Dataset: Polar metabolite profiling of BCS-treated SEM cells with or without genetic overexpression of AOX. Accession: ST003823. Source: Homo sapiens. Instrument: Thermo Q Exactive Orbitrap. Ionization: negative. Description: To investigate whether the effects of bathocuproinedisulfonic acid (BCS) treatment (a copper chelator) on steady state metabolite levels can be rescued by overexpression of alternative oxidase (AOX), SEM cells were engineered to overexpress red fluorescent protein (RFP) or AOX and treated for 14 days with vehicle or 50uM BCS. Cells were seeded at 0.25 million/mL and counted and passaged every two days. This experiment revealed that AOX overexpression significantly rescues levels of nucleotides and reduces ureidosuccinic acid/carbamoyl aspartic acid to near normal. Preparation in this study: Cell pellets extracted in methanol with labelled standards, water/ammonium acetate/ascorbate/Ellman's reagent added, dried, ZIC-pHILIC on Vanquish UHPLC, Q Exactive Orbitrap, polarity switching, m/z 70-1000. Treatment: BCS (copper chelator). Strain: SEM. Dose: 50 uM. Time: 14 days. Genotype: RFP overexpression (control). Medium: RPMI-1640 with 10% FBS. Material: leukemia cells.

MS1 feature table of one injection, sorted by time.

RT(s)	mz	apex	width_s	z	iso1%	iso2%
406	407.062	2.1e5	7	-	-	-
406	262.989	2.0e5	6	-	-	-
406	135.971	1.9e5	65	-	-	-
406	349.014	1.6e5	4	-	-	-
406	382.063	1.6e5	6	-	-	-
406	381.989	1.5e5	3	-	-	-
406	218.031	1.3e5	6	-	-	-
406	424.055	1.3e5	5	-	-	-
406	272.040	1.3e5	3	-	-	-
406	245.041	1.2e5	3	-	-	-
406	297.153	1.1e5	3	-	-	-
406	347.043	1.1e5	5	-	-	-
406	405.048	1.0e5	3	-	-	-
406	154.981	9.8e4	14	-	-	-
406	146.046	9.6e4	9	-	-	-
406	99.006	8.3e4	9	-	-	-
406	117.056	7.6e4	6	-	-	-
406	244.007	7.6e4	3	-	-	-
406	295.885	7.5e4	3	-	-	-
406	172.958	7.4e4	17	-	-	-
406	112.999	7.2e4	6	-	-	-
406	126.020	7.1e4	18	-	-	-
407	150.042	1.7e5	12	-	-	-
409	158.127	1.1e5	21	-	-	-
409	152.035	6.4e4	20	-	-	-
409	749.983	6.0e4	8	-	-	-
410	87.009	9.8e5	12	-	-	-
410	121.029	8.9e5	76	-	-	-
410	197.977	1.1e5	15	-	-	-
410	770.963	9.5e4	8	-	-	-
410	721.001	9.3e4	9	-	-	-
410	219.015	7.1e4	9	-	-	-
410	173.082	7.1e4	27	-	-	-
410	213.186	6.5e4	18	-	-	-
410	183.103	6.0e4	15	-	-	-
410	112.004	5.9e4	17	-	-	-
413	258.985	3.9e5	3	-	-	-
413	394.912	2.1e5	5	-	-	-
413	427.941	7.3e4	5	-	-	-
413	275.981	6.8e4	6	-	-	-
413	112.988	1.0e6	6	-	-	-
415	210.034	8.7e4	18	-	-	-
415	182.989	7.1e4	20	-	-	-
415	131.071	6.8e4	18	-	-	-
415	109.041	5.9e4	20	-	-	-
416	134.046	8.6e4	21	-	-	-
416	197.994	8.2e4	18	-	-	-
418	790.942	6.2e5	6	-	-	-
418	427.940	9.1e4	5	-	-	-
418	117.056	6.5e4	11	-	-	-
419	390.982	8.2e4	9	-	-	-
419	122.033	7.8e4	15	-	-	-
421	175.013	7.8e4	21	-	-	-
421	185.118	6.1e4	23	-	-	-
422	356.999	1.4e5	29	-	-	-
422	365.036	5.0e5	26	-	-	-
422	181.012	6.3e4	20	-	-	-
422	423.039	6.1e4	21	-	-	-
424	394.911	2.9e5	6	-	-	-
424	586.993	2.8e5	5	-	-	-
424	394.924	2.5e5	5	-	-	-
424	395.020	2.1e5	6	-	-	-
424	398.958	1.8e5	6	1	9	-
424	261.995	6.0e4	5	-	-	-
424	201.026	4.1e5	23	-	-	-
424	608.975	7.4e4	18	-	-	-
424	174.992	6.6e4	14	-	-	-
425	355.052	2.6e5	8	-	-	-
425	138.986	6.0e5	6	-	-	-
425	320.063	5.7e5	7	1	14	-
425	426.937	5.1e5	5	1	21	17
425	260.992	3.5e5	5	-	-	-
425	229.986	3.4e5	5	-	-	-
425	276.987	2.6e5	3	1	21	-
425	416.947	2.3e5	6	1	16	-
425	584.976	1.3e5	3	-	-	-
425	141.017	1.2e5	20	-	-	-
425	394.757	1.1e5	4	-	-	-
425	100.004	1.1e5	23	-	-	-
425	337.041	1.1e5	8	-	-	-
427	302.052	4.6e5	7	1	15	-
427	426.070	2.7e5	3	-	-	-
427	427.053	2.5e5	3	-	-	-
427	375.038	9.6e4	8	-	-	-
427	304.067	8.3e4	3	-	-	-
427	121.029	8.1e5	71	-	-	-
427	75.009	5.2e5	8	-	-	-
427	349.014	2.3e5	9	-	-	-
427	782.949	1.6e5	5	-	-	-
427	72.993	1.5e5	8	-	-	-
427	108.003	1.5e5	9	-	-	-
427	338.073	1.2e5	5	-	-	-
427	384.961	7.3e4	8	-	-	-
427	409.063	6.9e4	3	-	-	-
427	402.946	6.4e4	9	-	-	-
428	364.954	3.6e5	7	-	-	-
428	752.977	1.0e6	7	1	48	22
428	120.999	9.4e5	9	-	-	-
428	349.053	5.6e5	5	1	16	-
428	323.062	4.0e5	9	1	21	-
428	557.020	3.2e5	9	1	24	-
428	171.066	2.4e5	16	-	-	-
428	351.960	2.3e5	7	-	-	-
428	774.962	2.2e5	7	-	-	-
428	505.002	2.1e5	6	-	-	-
428	368.981	1.9e5	8	-	-	-
428	153.991	1.8e5	9	-	-	-
428	288.975	1.6e5	8	-	-	-
428	651.092	1.1e5	6	-	-	-
428	766.974	9.7e4	6	-	-	-
428	143.035	7.6e4	17	-	-	-
428	116.983	7.4e4	9	-	-	-
428	141.092	6.3e4	12	-	-	-
430	378.988	1.1e6	7	1	12	-
430	291.008	7.9e5	9	-	-	-
430	386.973	3.9e5	9	1	19	18
430	368.986	1.7e5	7	-	-	-
430	571.016	1.6e5	8	1	27	-
430	564.010	1.3e5	6	-	-	-
430	273.025	1.3e5	9	-	-	-
430	475.073	8.1e4	9	-	-	-
430	277.057	7.5e4	6	-	-	-
430	549.969	7.0e4	7	-	-	-
430	116.072	1.1e6	6	-	-	-
430	122.085	9.8e5	6	-	-	-
430	119.035	9.4e5	9	-	-	-
430	730.992	8.9e5	7	1	34	17
430	593.959	8.0e5	7	1	20	-
430	142.015	6.7e5	12	-	-	-
430	565.005	5.4e5	6	1	28	9
430	744.989	4.7e5	6	-	-	-
430	249.062	4.0e5	9	-	-	-
430	203.020	3.7e5	7	-	-	-
430	122.007	2.8e5	10	-	-	-
430	381.969	2.6e5	8	-	-	-
430	91.249	2.5e5	9	-	-	-
430	319.048	2.4e5	8	-	-	-
430	307.003	2.2e5	7	1	18	-
430	318.933	2.1e5	9	-	-	-
430	389.013	1.9e5	6	-	-	-
430	595.974	1.8e5	6	-	-	-
430	201.981	1.7e5	10	-	-	-
430	363.038	1.7e5	14	-	-	-
430	231.014	1.7e5	9	-	-	-
430	333.046	1.6e5	6	-	-	-
430	153.992	1.6e5	6	-	-	-
430	189.040	1.5e5	9	-	-	-
430	231.051	1.4e5	7	-	-	-
430	185.987	1.3e5	29	-	-	-
430	383.968	1.2e5	18	-	-	-
430	219.015	1.2e5	16	-	-	-
430	141.019	1.1e5	7	-	-	-
430	201.113	1.1e5	19	-	-	-
430	342.983	9.9e4	6	-	-	-
430	124.992	9.7e4	9	-	-	-
430	229.958	9.3e4	9	-	-	-
430	319.078	8.7e4	12	-	-	-
430	161.046	8.6e4	12	-	-	-
430	576.079	8.3e4	7	-	-	-
430	125.002	8.0e4	12	-	-	-
430	468.965	7.7e4	6	-	-	-
430	557.984	6.2e4	4	-	-	-
430	335.060	6.2e4	13	-	-	-
430	600.983	5.9e4	9	-	-	-
431	322.996	2.4e5	8	1	24	-
431	372.971	2.2e5	8	-	-	-
431	275.041	1.3e5	9	-	-	-
431	505.998	6.6e4	9	-	-	-
431	126.905	6.8e5	10	-	-	-
431	150.002	5.2e5	10	-	-	-
431	350.994	2.5e5	9	1	17	-
431	172.025	2.3e5	12	-	-	-
431	207.051	1.9e5	68	-	-	-
431	187.025	1.9e5	9	-	-	-
431	232.006	1.7e5	6	-	-	-
431	116.035	1.6e5	15	-	-	-
431	344.041	1.5e5	8	-	-	-
431	502.981	1.5e5	9	-	-	-
431	185.082	1.3e5	35	-	-	-
431	275.021	1.1e5	6	-	-	-
431	127.076	9.8e4	18	-	-	-
431	493.063	9.7e4	6	-	-	-
431	331.042	8.8e4	7	-	-	-
431	74.025	7.9e4	12	-	-	-
431	256.046	6.2e4	6	-	-	-
431	208.986	6.0e4	6	-	-	-
433	241.020	6.3e5	7	-	-	-
433	275.002	4.3e5	7	-	-	-
433	292.011	2.7e5	9	1	26	-
433	579.001	1.9e5	9	1	24	45
433	353.975	9.0e4	10	-	-	-
433	123.999	1.3e6	12	-	-	-
433	112.988	8.2e5	15	-	-	-
433	280.069	6.1e5	7	1	10	-
433	322.004	4.4e5	13	-	-	-
433	197.030	3.8e5	10	-	-	-
433	294.993	3.0e5	14	-	-	-
433	373.022	1.9e5	13	-	-	-
433	270.101	1.7e5	45	-	-	-
433	108.003	1.7e5	27	-	-	-
